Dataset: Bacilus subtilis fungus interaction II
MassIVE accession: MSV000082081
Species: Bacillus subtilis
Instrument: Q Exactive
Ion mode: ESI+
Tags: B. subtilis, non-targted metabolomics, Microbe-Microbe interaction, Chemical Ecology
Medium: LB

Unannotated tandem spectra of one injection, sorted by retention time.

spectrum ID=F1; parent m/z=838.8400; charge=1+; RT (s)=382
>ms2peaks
226.9518:100%
158.9642:55%
90.9767:29%
362.9276:25%
430.9125:15%
294.9367:4%
534.6729:4%
114.0829:3%
129.1031:3%
100.9005:3%
106.0571:2%
75.0737:2%
84.0606:2%
//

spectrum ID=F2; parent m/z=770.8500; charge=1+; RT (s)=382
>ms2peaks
226.9519:100%
158.9644:55%
90.9766:35%
362.9263:20%
294.9389:6%
430.9164:5%
288.1061:3%
600.2009:3%
405.0594:3%
//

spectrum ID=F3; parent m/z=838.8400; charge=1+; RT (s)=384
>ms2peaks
226.9519:100%
158.9641:42%
362.9270:32%
90.9767:29%
430.9132:21%
498.9043:4%
544.4502:3%
825.5897:3%
98.0511:2%
116.9414:2%
101.0667:2%
//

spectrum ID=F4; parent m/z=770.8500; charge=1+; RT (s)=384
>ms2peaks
226.9518:100%
158.9644:48%
90.9767:31%
362.9268:23%
430.9127:3%
576.1283:3%
//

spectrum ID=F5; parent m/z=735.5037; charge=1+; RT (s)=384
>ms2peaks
735.5001:100%
195.1015:20%
239.0910:15%
193.0858:15%
221.0818:12%
675.4752:9%
257.1031:4%
279.0863:3%
175.0759:2%
563.3556:2%
309.2890:2%
607.3893:2%
197.0581:2%
342.9519:2%
161.8400:2%
200.8906:2%
91.9838:2%
//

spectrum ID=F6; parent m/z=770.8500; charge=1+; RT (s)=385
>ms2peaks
226.9520:100%
158.9645:44%
90.9767:37%
362.9264:17%
430.9143:5%
259.7971:3%
378.0644:2%
305.6884:2%
//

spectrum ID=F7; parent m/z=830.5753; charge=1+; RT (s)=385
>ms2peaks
830.5758:100%
288.1598:14%
334.1645:11%
770.5546:6%
306.1688:6%
260.1638:5%
270.1497:5%
730.6855:4%
162.2000:3%
279.2167:3%
91.9248:3%
91.8721:2%
87.0829:2%
//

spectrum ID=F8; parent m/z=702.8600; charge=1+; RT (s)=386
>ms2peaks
226.9520:100%
158.9643:55%
90.9767:43%
362.9271:17%
500.3430:3%
374.3492:3%
670.4228:3%
258.8761:3%
669.8449:3%
134.0211:3%
268.3079:2%
//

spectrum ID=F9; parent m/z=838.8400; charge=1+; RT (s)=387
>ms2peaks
226.9518:100%
158.9644:41%
362.9257:26%
90.9766:23%
430.9142:19%
226.9741:5%
294.9387:4%
111.0123:3%
450.1072:3%
472.3483:2%
542.8148:2%
519.1110:2%
129.0775:2%
//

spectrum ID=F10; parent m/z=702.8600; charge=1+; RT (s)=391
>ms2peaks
226.9519:100%
158.9641:67%
90.9767:43%
362.9269:15%
430.9142:4%
96.0061:2%
//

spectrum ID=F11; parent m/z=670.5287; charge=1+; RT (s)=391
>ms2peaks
253.0711:100%
181.0495:60%
209.0812:37%
163.0754:35%
309.1326:34%
207.0656:10%
552.0771:7%
235.0599:7%
663.3112:6%
153.0544:6%
663.7650:6%
209.0632:6%
117.0898:6%
223.7692:6%
94.0015:5%
//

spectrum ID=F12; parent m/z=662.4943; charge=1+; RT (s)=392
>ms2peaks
662.4962:100%
550.3746:16%
420.3094:12%
336.1786:4%
448.3015:3%
438.2434:3%
337.1631:3%
657.5355:2%
185.9132:2%
171.0154:2%
//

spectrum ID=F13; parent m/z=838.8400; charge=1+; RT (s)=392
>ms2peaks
226.9520:100%
158.9646:33%
362.9264:28%
90.9767:19%
430.9167:18%
294.9366:4%
561.9149:3%
573.5301:3%
645.5263:2%
509.5318:2%
451.1171:2%
//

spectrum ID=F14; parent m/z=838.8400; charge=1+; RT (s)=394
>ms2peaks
226.9519:100%
158.9642:40%
90.9767:23%
362.9274:21%
430.9136:18%
294.9406:3%
//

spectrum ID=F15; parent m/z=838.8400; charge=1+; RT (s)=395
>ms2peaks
226.9518:100%
158.9642:47%
90.9768:26%
362.9261:25%
430.9154:21%
294.9369:3%
587.2704:3%
173.0074:3%
//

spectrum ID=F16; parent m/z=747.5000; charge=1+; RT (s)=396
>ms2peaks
747.5023:100%
251.0916:41%
269.1010:27%
205.0862:23%
233.0816:13%
687.4788:9%
223.0959:5%
187.0759:4%
159.0815:4%
161.0967:3%
489.2873:2%
177.0907:2%
189.0906:2%
402.0418:2%
174.7987:2%
//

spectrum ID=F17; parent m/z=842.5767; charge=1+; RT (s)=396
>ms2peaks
842.5772:100%
300.1590:21%
346.1655:15%
782.5577:12%
282.1492:10%
272.1643:10%
318.1702:9%
254.1543:8%
670.4286:7%
255.1389:4%
610.4149:3%
364.1755:3%
730.4555:3%
498.2869:3%
328.1561:3%
386.1578:3%
722.5518:2%
171.0807:2%
723.5319:2%
587.3522:2%
273.1482:2%
641.8588:2%
//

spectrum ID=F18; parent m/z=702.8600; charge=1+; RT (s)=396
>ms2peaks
226.9519:100%
158.9644:55%
90.9767:42%
362.9278:19%
294.9388:3%
430.9109:2%
208.9510:2%
//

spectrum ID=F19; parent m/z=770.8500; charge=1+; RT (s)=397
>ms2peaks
226.9521:100%
158.9643:52%
90.9767:34%
362.9276:20%
430.9132:12%
251.0918:8%
294.9388:3%
735.4546:2%
//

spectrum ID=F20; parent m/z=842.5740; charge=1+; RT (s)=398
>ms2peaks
842.5773:100%
346.1660:20%
300.1595:19%
782.5509:15%
282.1495:12%
254.1547:6%
272.1646:5%
318.1700:4%
227.1439:4%
328.1538:4%
186.0750:3%
622.1196:3%
171.2043:3%
115.0631:3%
//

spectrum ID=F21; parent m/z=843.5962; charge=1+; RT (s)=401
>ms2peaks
843.5997:100%
783.5803:47%
305.1504:18%
219.1742:9%
761.6082:8%
407.0102:7%
671.4529:6%
260.0627:5%
514.5430:5%
302.0225:5%
234.1026:5%
85.0829:4%
116.9560:4%
//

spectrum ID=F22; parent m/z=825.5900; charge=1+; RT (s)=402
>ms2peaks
388.2463:100%
345.2177:73%
825.6014:60%
303.2053:37%
389.2063:9%
317.1860:9%
269.0793:7%
186.1833:6%
112.1027:6%
//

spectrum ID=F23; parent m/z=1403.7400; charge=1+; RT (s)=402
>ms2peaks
90.9767:100%
226.9521:60%
158.9642:53%
1199.7645:29%
219.1752:25%
602.5728:8%
1088.2786:7%
1313.1614:7%
648.0378:7%
1076.1807:7%
127.8958:6%
//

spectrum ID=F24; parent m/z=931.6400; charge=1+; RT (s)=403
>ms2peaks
931.6445:100%
323.1117:34%
305.1020:31%
259.0963:30%
287.0910:19%
231.1022:9%
241.0868:9%
871.6226:9%
277.1070:8%
515.2002:6%
564.2646:6%
255.1678:5%
75.0942:5%
179.2093:5%
//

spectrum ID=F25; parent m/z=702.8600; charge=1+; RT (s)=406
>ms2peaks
226.9517:100%
158.9643:48%
90.9768:35%
362.9277:18%
250.7498:2%
404.1875:2%
//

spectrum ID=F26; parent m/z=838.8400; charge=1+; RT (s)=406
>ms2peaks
226.9519:100%
158.9644:43%
362.9265:33%
430.9149:25%
90.9768:22%
294.9361:4%
785.3615:3%
//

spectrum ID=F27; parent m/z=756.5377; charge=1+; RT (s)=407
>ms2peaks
756.5375:100%
584.3956:17%
696.5164:16%
644.4117:16%
472.2682:8%
228.1377:8%
320.1487:7%
246.1488:6%
682.7386:6%
693.7272:5%
667.4979:5%
122.1277:5%
//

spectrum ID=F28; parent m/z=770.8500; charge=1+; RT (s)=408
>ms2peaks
226.9520:100%
158.9643:51%
90.9768:33%
362.9257:20%
430.9134:4%
//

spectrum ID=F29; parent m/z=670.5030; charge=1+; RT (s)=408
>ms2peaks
670.5027:100%
558.3768:19%
446.2504:10%
334.1257:3%
316.1166:2%
428.2447:1%
104.0877:1%
//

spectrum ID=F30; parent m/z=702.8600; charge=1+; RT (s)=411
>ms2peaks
226.9518:100%
158.9644:47%
90.9767:35%
362.9274:16%
430.9150:3%
294.9383:3%
//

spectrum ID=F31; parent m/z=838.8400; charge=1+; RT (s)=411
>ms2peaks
226.9519:100%
158.9643:45%
362.9269:28%
90.9767:28%
430.9148:22%
294.9383:7%
654.5444:2%
363.0540:2%
//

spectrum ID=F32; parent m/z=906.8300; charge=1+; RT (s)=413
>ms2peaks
226.9518:100%
158.9645:54%
90.9767:33%
362.9262:20%
430.9125:20%
737.0343:3%
722.3873:3%
131.0938:2%
169.0848:2%
145.8150:2%
88.0552:2%
//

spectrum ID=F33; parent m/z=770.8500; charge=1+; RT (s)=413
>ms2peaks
226.9519:100%
158.9643:46%
90.9767:27%
362.9266:23%
430.9145:10%
294.9400:2%
393.8354:2%
//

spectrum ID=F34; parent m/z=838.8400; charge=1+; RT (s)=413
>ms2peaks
226.9518:100%
158.9642:49%
90.9765:26%
362.9274:21%
430.9145:9%
294.9378:8%
226.9296:4%
187.8163:2%
194.9850:2%
//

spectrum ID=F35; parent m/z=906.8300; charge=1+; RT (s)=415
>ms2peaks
226.9520:100%
158.9642:58%
90.9768:35%
362.9271:32%
430.9147:22%
294.9374:4%
498.8988:4%
200.7851:4%
//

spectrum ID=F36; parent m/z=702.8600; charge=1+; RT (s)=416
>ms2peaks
226.9519:100%
158.9643:57%
90.9767:50%
362.9277:20%
294.9378:3%
430.9143:3%
//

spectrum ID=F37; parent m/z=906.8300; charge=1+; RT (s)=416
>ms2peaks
226.9520:100%
158.9642:44%
362.9262:27%
90.9768:24%
430.9142:24%
//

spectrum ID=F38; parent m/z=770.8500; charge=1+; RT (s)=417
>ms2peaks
226.9519:100%
158.9644:51%
90.9767:30%
362.9266:23%
430.9134:10%
294.9394:3%
//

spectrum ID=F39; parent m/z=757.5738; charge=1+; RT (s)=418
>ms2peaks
757.5740:100%
515.3826:16%
431.2518:14%
645.4435:12%
246.1078:4%
435.9511:3%
376.2448:3%
710.1911:3%
319.1260:3%
432.2364:3%
429.8673:3%
574.9296:3%
624.9139:3%
162.8095:3%
//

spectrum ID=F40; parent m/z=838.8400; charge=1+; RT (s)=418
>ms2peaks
226.9518:100%
158.9643:43%
90.9768:24%
362.9257:20%
430.9125:17%
294.9374:6%
//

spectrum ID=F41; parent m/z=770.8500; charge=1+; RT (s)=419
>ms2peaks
226.9518:100%
158.9642:49%
90.9768:33%
362.9271:24%
430.9172:13%
294.9379:4%
673.2821:2%
//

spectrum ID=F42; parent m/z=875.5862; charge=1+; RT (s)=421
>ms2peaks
875.5857:100%
259.0963:49%
305.1021:28%
323.1128:22%
231.1016:19%
277.1066:17%
287.0914:16%
213.0913:15%
815.5571:6%
241.0871:5%
798.3201:5%
703.4310:5%
605.4321:4%
641.4266:4%
211.2480:4%
90.9661:3%
115.8756:3%
//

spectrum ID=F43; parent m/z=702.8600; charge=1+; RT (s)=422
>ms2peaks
226.9517:100%
158.9641:57%
90.9767:39%
362.9267:21%
430.9155:3%
294.9391:3%
//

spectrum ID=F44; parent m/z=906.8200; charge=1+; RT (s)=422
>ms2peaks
226.9519:100%
158.9643:41%
90.9768:31%
362.9265:26%
430.9146:21%
574.4413:3%
699.9297:3%
276.9382:3%
817.6813:3%
252.2837:3%
294.9358:3%
580.8873:3%
//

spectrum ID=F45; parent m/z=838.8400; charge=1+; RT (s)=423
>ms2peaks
226.9518:100%
158.9643:45%
90.9767:28%
362.9274:24%
430.9144:13%
294.9399:2%
//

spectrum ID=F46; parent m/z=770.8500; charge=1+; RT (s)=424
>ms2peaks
226.9519:100%
158.9643:51%
90.9768:39%
362.9274:16%
430.9149:12%
581.9882:2%
//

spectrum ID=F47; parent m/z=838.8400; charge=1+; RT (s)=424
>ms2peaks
226.9518:100%
158.9642:43%
362.9268:32%
90.9766:30%
430.9165:19%
294.9390:6%
//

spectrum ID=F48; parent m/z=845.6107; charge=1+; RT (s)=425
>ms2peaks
845.6130:100%
207.1018:12%
189.0914:10%
785.5872:7%
235.0964:6%
279.0856:6%
673.4709:5%
733.4869:5%
516.5356:4%
297.0972:4%
233.0797:4%
561.3384:4%
518.8771:3%
187.0757:3%
//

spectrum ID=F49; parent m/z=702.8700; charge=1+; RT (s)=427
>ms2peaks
226.9518:100%
158.9643:53%
90.9767:31%
362.9275:20%
430.9135:6%
//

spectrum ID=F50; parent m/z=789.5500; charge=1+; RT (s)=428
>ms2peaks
789.5537:100%
677.4244:18%
235.0974:16%
279.0862:7%
729.5237:6%
575.4899:5%
561.9356:5%
472.0868:4%
118.9525:4%
107.9309:3%
//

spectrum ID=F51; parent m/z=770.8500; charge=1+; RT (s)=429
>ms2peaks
226.9520:100%
158.9643:53%
90.9768:33%
362.9274:23%
430.9156:8%
//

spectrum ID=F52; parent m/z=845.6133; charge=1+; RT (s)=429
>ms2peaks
845.6140:100%
279.0864:42%
297.0972:28%
785.5886:21%
207.1022:18%
235.0966:18%
189.0915:10%
217.0859:9%
233.0808:9%
673.4708:9%
317.1734:8%
261.0760:7%
561.3386:7%
251.0911:5%
424.1506:5%
161.0955:5%
512.2780:5%
572.9878:5%
444.2348:5%
319.0778:5%
129.8583:4%
101.9943:4%
//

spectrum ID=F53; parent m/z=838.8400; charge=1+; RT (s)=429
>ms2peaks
226.9520:100%
158.9643:49%
90.9767:31%
362.9274:19%
430.9147:16%
294.9390:6%
//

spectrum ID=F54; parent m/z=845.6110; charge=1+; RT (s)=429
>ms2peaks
845.6130:100%
297.0963:14%
279.0863:11%
785.5894:10%
207.1017:10%
189.0917:9%
233.0797:5%
673.4732:5%
235.0974:4%
217.0855:4%
789.6248:3%
733.4853:3%
474.4778:2%
305.1707:2%
//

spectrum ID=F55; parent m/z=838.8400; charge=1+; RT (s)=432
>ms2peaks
226.9520:100%
158.9643:45%
90.9768:28%
362.9273:25%
430.9134:19%
294.9383:5%
//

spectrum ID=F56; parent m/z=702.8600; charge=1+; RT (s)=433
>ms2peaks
226.9519:100%
158.9643:52%
90.9767:34%
362.9280:19%
294.9399:5%
430.9162:2%
//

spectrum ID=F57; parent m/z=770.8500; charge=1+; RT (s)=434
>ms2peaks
226.9518:100%
158.9642:45%
90.9767:30%
362.9264:20%
430.9162:11%
//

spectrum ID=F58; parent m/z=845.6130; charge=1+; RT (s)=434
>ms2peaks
845.6118:100%
207.1019:25%
297.0975:23%
279.0848:11%
561.3389:9%
233.0814:9%
705.5162:8%
785.5881:8%
673.4623:8%
251.0921:8%
217.0869:7%
189.0916:7%
200.8941:7%
616.1329:6%
361.8229:6%
//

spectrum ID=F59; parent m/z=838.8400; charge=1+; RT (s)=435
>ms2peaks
226.9518:100%
158.9644:41%
362.9266:26%
90.9768:26%
430.9150:17%
294.9397:6%
//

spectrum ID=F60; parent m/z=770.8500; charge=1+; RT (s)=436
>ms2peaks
226.9518:100%
158.9642:47%
90.9767:33%
362.9265:22%
430.9152:8%
294.9387:2%
//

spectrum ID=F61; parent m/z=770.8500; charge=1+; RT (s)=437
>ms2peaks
226.9518:100%
158.9643:45%
90.9767:32%
362.9268:20%
430.9153:10%
294.9396:2%
//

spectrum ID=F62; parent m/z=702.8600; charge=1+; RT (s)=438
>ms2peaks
226.9520:100%
158.9643:59%
90.9767:38%
362.9257:17%
294.9395:6%
226.9295:3%
430.9147:2%
//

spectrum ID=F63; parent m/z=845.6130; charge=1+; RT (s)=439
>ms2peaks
845.6146:100%
279.0855:31%
207.1021:12%
785.5836:12%
297.0959:11%
235.0964:10%
233.0816:10%
189.0908:10%
561.3378:9%
365.1143:7%
412.6895:7%
261.0758:7%
141.8942:6%
187.0747:6%
115.0971:6%
87.9901:6%
220.9041:6%
//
